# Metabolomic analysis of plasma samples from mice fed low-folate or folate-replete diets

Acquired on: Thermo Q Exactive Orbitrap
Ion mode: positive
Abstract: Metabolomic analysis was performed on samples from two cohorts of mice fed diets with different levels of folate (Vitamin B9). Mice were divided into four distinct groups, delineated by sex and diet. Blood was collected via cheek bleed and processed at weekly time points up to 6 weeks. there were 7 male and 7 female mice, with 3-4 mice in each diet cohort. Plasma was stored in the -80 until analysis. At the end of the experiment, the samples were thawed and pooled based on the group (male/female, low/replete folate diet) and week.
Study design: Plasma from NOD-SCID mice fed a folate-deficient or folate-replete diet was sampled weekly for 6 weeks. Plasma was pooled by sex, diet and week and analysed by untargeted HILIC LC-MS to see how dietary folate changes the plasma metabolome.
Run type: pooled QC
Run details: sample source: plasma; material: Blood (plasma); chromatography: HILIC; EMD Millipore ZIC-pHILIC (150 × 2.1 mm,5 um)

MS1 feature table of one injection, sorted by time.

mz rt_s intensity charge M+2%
201.087 176 5.4e4 - -
206.175 177 1.1e5 - -
155.082 177 1.1e5 - -
121.028 177 7.5e4 - -
169.134 177 6.5e4 - -
619.162 177 6.0e4 - -
275.164 177 5.6e4 - -
293.174 177 5.1e4 - -
126.103 178 5.3e5 - -
98.071 178 5.1e5 - -
103.087 178 3.0e5 - -
218.139 178 2.9e5 - -
235.119 178 2.2e5 - -
110.071 178 2.2e5 - -
122.071 178 2.0e5 - -
101.071 178 1.8e5 - -
113.071 178 1.7e5 - -
97.076 178 1.6e5 - -
137.082 178 1.3e5 - -
136.087 178 1.2e5 - -
172.072 178 9.7e4 - -
163.098 178 9.6e4 - -
84.056 178 9.1e4 - -
152.082 178 8.9e4 - -
137.071 178 8.6e4 - -
138.103 178 8.4e4 - -
380.173 178 7.6e4 - -
421.199 178 7.2e4 - -
258.170 178 6.7e4 - -
169.122 178 6.4e4 - -
262.144 178 5.2e4 - -
251.103 180 2.3e5 - -
123.092 180 1.7e5 - -
114.055 180 7.9e4 - -
155.070 180 6.6e4 - -
184.097 180 6.1e4 - -
186.113 180 5.8e4 - -
264.123 180 5.8e4 - -
166.117 180 5.8e4 - -
400.115 181 5.7e5 1 37
127.050 181 2.3e5 - -
124.053 181 2.0e5 - -
180.066 181 1.5e5 - -
436.160 181 9.2e4 - -
212.112 181 8.6e4 - -
170.081 181 8.2e4 - -
322.910 181 7.2e4 - -
146.060 181 6.8e4 - -
192.069 182 1.8e5 - -
212.128 182 1.5e5 - -
105.033 182 1.3e5 - -
216.123 182 8.9e4 - -
246.134 182 6.9e4 - -
175.048 182 6.1e4 - -
258.153 182 5.1e4 - -
248.150 183 1.1e5 - -
200.084 183 7.4e4 - -
181.061 183 7.0e4 - -
164.082 183 6.6e4 - -
144.066 184 2.7e5 - -
118.065 184 2.5e5 - -
177.066 184 1.5e5 - -
225.110 184 1.4e5 - -
97.040 184 1.1e5 - -
280.154 184 1.1e5 - -
260.149 184 7.8e4 - -
248.164 184 5.5e4 - -
190.050 186 5.4e5 1 -
150.058 186 1.7e5 - -
212.175 186 1.5e5 - -
233.113 186 1.1e5 - -
177.055 186 7.6e4 - -
212.897 186 5.2e4 - -
226.144 186 4.9e4 - -
167.093 187 1.4e5 - -
159.092 187 1.1e5 - -
171.102 187 8.7e4 - -
159.113 187 7.9e4 - -
277.180 187 6.3e4 - -
272.186 187 5.7e4 - -
432.122 188 3.6e5 1 -
242.223 188 1.6e5 - -
199.108 188 1.2e5 - -
167.034 188 8.4e4 - -
187.108 188 5.9e4 - -
214.107 188 5.0e4 - -
188.071 189 2.1e5 - -
212.081 189 1.7e5 - -
107.086 189 1.3e5 - -
220.108 189 1.3e5 - -
229.097 189 1.2e5 - -
140.034 189 7.2e4 - -
145.061 189 7.0e4 - -
536.166 189 6.8e4 - -
176.092 189 5.6e4 - -
135.117 189 5.4e4 - -
315.253 189 5.1e4 - -
147.081 189 5.1e4 - -
152.107 190 3.8e5 - -
201.102 190 2.3e5 - -
431.129 190 2.2e5 - -
189.131 190 1.9e5 - -
247.173 190 1.8e5 - -
192.087 190 1.6e5 - -
87.399 190 1.1e5 - -
205.097 190 1.1e5 - -
269.090 190 9.5e4 - -
176.118 190 8.7e4 - -
223.118 190 8.4e4 - -
827.748 190 8.1e4 - -
126.055 190 7.4e4 - -
138.091 190 5.8e4 - -
122.060 190 5.2e4 - -
135.081 192 3.6e5 - -
331.002 192 8.7e4 - -
203.058 192 7.2e4 - -
98.060 192 6.9e4 - -
181.122 192 6.7e4 - -
251.054 192 6.6e4 - -
157.052 192 6.2e4 - -
220.182 192 5.1e4 - -
153.091 193 5.7e5 - -
154.086 193 2.6e5 - -
253.128 193 1.2e5 - -
202.050 193 1.1e5 - -
223.052 193 8.1e4 - -
126.100 193 6.4e4 - -
240.123 193 5.8e4 - -
253.180 193 5.6e4 - -
127.112 193 5.0e4 - -
143.126 194 2.0e5 - -
250.093 194 1.1e5 - -
139.112 194 7.3e4 - -
462.146 194 5.1e4 - -
192.138 195 5.0e4 - -
84.396 195 4.9e4 - -
112.076 196 1.0e5 - -
172.170 196 6.7e4 - -
140.107 196 5.8e4 - -
81.070 196 5.5e4 - -
97.101 196 5.0e4 - -
228.232 198 1.2e5 - -
188.092 198 9.3e4 - -
110.060 198 6.2e4 - -
236.916 198 6.0e4 - -
226.084 198 5.9e4 - -
184.170 198 5.2e4 - -
166.975 198 5.1e4 - -
128.071 199 2.4e5 - -
212.015 199 1.5e5 - -
73.076 199 1.2e5 - -
117.070 199 6.4e4 - -
210.899 199 5.6e4 - -
275.164 199 5.5e4 - -
212.175 200 1.2e5 - -
165.077 200 5.2e4 - -
113.060 200 5.0e4 - -
71.085 200 4.9e4 - -
902.814 201 1.0e5 - -
136.087 201 8.9e4 - -
134.071 201 4.9e4 - -
270.315 202 1.7e5 - -
167.082 202 1.5e5 - -
85.076 204 3.2e5 - -
216.134 204 6.8e4 - -
214.143 204 6.1e4 - -
140.082 205 2.3e5 - -
84.284 205 9.3e4 - -
87.399 205 8.8e4 - -
212.077 205 8.0e4 - -
331.150 205 6.6e4 - -
899.787 205 6.2e4 - -
240.096 205 4.9e4 - -
244.154 206 2.0e5 - -
876.799 206 1.7e5 - -
145.979 206 7.9e4 - -
416.028 206 5.4e4 - -
288.144 206 5.4e4 - -
262.144 206 5.3e4 - -
234.918 206 5.1e4 - -
200.165 207 7.3e4 - -
896.768 207 6.9e4 - -
192.138 207 5.6e4 - -
263.102 208 1.4e5 - -
146.081 208 1.1e5 - -
149.071 208 8.3e4 - -
151.075 208 5.2e4 - -
89.071 208 4.9e4 - -
185.092 210 3.5e5 - -
212.113 210 6.3e4 - -
338.341 210 5.6e4 - -
186.149 210 4.9e4 - -
156.063 211 5.1e5 - -
160.133 211 2.3e5 - -
875.787 211 1.2e5 - -
114.128 211 1.0e5 - -
117.066 211 6.1e4 - -
285.084 211 5.8e4 - -
127.039 212 1.6e5 - -
195.077 212 1.5e5 - -
690.617 212 9.6e4 - -
141.091 212 7.5e4 - -
324.845 212 6.6e4 - -
98.984 212 5.8e4 - -
850.782 212 5.7e4 - -
184.058 212 5.5e4 - -
233.092 213 3.1e5 1 -
211.144 213 1.4e5 - -
427.117 213 8.6e4 - -
72.044 213 6.3e4 - -
118.094 213 5.8e4 - -
281.149 213 5.6e4 - -
167.070 215 7.0e4 - -
147.080 215 5.6e4 - -
318.300 215 5.0e4 - -
872.768 216 1.0e5 - -
295.165 216 5.4e4 - -
286.103 217 2.3e5 - -
112.051 217 2.3e5 - -
413.137 217 2.2e5 - -
256.263 217 7.8e4 - -
109.032 217 7.0e4 - -
192.888 217 6.7e4 - -
135.081 217 6.2e4 - -
263.139 218 7.9e4 - -
262.201 218 6.7e4 - -
277.180 218 6.4e4 - -
319.166 218 6.2e4 - -
308.085 218 6.0e4 - -
144.102 218 5.1e4 - -
536.166 218 5.1e4 - -
113.035 219 5.9e4 - -
243.207 221 2.8e5 - -
240.102 221 9.4e4 - -
120.044 221 8.5e4 - -
204.123 222 2.9e5 - -
245.149 222 1.3e5 - -
178.108 222 8.8e4 - -
160.097 223 2.3e5 - -
151.061 223 1.2e5 - -
205.118 223 8.8e4 - -
85.028 223 7.2e4 - -
338.161 223 5.4e4 - -
279.232 223 5.1e4 - -
874.783 224 1.8e5 - -
132.102 224 7.9e4 - -
158.027 224 7.0e4 - -
220.133 224 5.2e4 - -
216.123 224 5.0e4 - -
229.155 225 1.7e5 - -
377.145 225 9.9e4 - -
251.160 225 8.2e4 - -
143.154 225 8.0e4 - -
87.399 225 7.3e4 - -
211.097 225 5.8e4 - -
154.098 225 5.5e4 - -
240.123 225 5.1e4 - -
118.123 227 2.3e5 - -
151.061 227 1.5e5 - -
84.284 227 7.2e4 - -
239.149 227 5.7e4 - -
414.141 227 5.5e4 - -
179.093 228 5.8e4 - -
184.097 228 5.1e4 - -
150.113 229 4.9e5 - -
111.092 229 1.6e5 - -
848.767 229 6.8e4 - -
172.170 229 5.5e4 - -
234.185 229 5.0e4 - -
254.140 229 5.0e4 - -
149.027 229 4.9e4 - -
827.749 230 8.6e4 - -
896.768 230 6.3e4 - -
212.075 230 4.9e4 - -
103.087 231 2.1e5 - -
87.399 231 7.0e4 - -
421.173 231 6.9e4 - -
87.055 231 6.4e4 - -
242.284 231 5.4e4 - -
271.074 233 2.8e5 - -
405.199 233 2.8e5 - -
130.032 233 5.2e4 - -
282.010 234 6.8e4 - -
328.202 234 5.2e4 - -
359.131 234 5.0e4 - -
231.134 235 1.8e5 - -
172.072 235 1.1e5 - -
401.247 235 8.3e4 - -
146.060 235 5.0e4 - -
192.888 236 5.4e4 - -
210.899 236 5.1e4 - -
261.121 237 2.0e5 - -
209.102 237 1.5e5 - -
212.013 237 1.5e5 - -
175.148 237 7.2e4 - -
314.179 237 6.6e4 - -
113.090 237 5.4e4 - -
71.085 237 5.0e4 - -
110.096 239 1.5e5 - -
234.133 239 8.7e4 - -
95.085 239 6.1e4 - -
212.078 239 6.0e4 - -
133.101 239 5.5e4 - -
86.096 239 5.4e4 - -
212.115 239 5.1e4 - -
116.016 239 5.1e4 - -
137.046 240 3.4e5 - -
120.066 240 1.4e5 - -
421.200 240 7.7e4 - -
500.890 240 6.2e4 - -
83.085 240 5.5e4 - -
191.067 240 4.9e4 - -
253.093 241 1.4e5 - -
901.803 241 6.5e4 - -
172.170 241 5.1e4 - -
257.981 242 3.1e5 - -
318.938 242 9.4e4 - -
756.551 242 5.2e4 - -
90.055 242 4.9e4 - -
206.081 243 4.0e5 - -
133.052 243 9.5e4 - -
469.068 243 7.4e4 - -
255.134 243 6.5e4 - -
735.512 243 5.8e4 - -
332.185 243 5.7e4 - -
160.076 243 5.5e4 - -
877.802 245 9.6e4 - -
140.079 245 8.2e4 - -
188.071 245 7.9e4 - -
234.185 245 5.9e4 - -
84.285 245 5.6e4 - -
268.104 246 2.2e5 - -
391.960 246 1.7e5 - -
138.091 246 1.7e5 - -
182.081 246 1.5e5 - -
121.065 246 8.1e4 - -
273.954 246 7.8e4 - -
157.086 246 7.2e4 - -
167.045 246 5.4e4 - -
254.102 246 5.1e4 - -
100.039 246 5.1e4 - -
169.061 247 2.0e5 - -
189.087 247 4.9e4 - -
196.094 248 4.0e5 1 -
111.080 248 1.5e5 - -
129.110 248 8.0e4 - -
903.817 248 5.5e4 - -
849.771 248 4.9e4 1 -
93.070 248 4.8e4 - -
197.129 249 2.6e5 - -
212.016 249 1.2e5 - -
828.416 249 7.6e4 - -
246.074 249 7.6e4 - -
243.134 249 7.3e4 - -
297.144 249 7.3e4 - -
124.076 249 5.5e4 - -
224.092 251 2.6e5 - -
157.105 251 2.1e5 - -
178.086 251 1.2e5 - -
85.076 252 2.9e5 - -
115.075 252 1.3e5 - -
175.116 252 1.1e5 - -
136.076 253 2.5e5 - -
189.123 253 7.4e4 - -
195.113 253 5.3e4 - -
474.893 253 5.2e4 - -
257.113 254 1.2e5 - -
261.144 254 7.6e4 - -
406.203 254 6.8e4 - -
149.082 254 5.9e4 - -
172.072 254 5.7e4 - -
258.108 254 5.5e4 - -
225.095 254 5.2e4 - -
192.888 254 5.1e4 - -
394.045 254 5.0e4 - -
202.086 255 7.1e4 - -
135.107 255 6.0e4 - -
182.093 255 5.6e4 - -
133.086 258 5.2e4 - -
172.097 259 2.9e5 - -
229.191 259 6.8e4 - -
190.117 259 5.7e4 - -
151.123 259 5.4e4 - -
85.076 260 3.5e5 - -
180.077 260 5.9e4 - -
318.170 260 5.2e4 - -
261.160 260 4.9e4 - -
186.149 262 5.3e4 - -
219.134 262 5.0e4 - -
71.085 262 4.9e4 - -
452.322 263 5.9e4 - -
304.899 264 1.1e5 - -
431.097 264 8.3e4 - -
149.092 264 7.0e4 - -
332.185 264 6.0e4 - -
150.121 264 5.9e4 - -
134.071 264 5.8e4 - -
154.098 264 5.2e4 - -
126.066 265 4.3e5 - -
243.149 265 9.7e4 - -
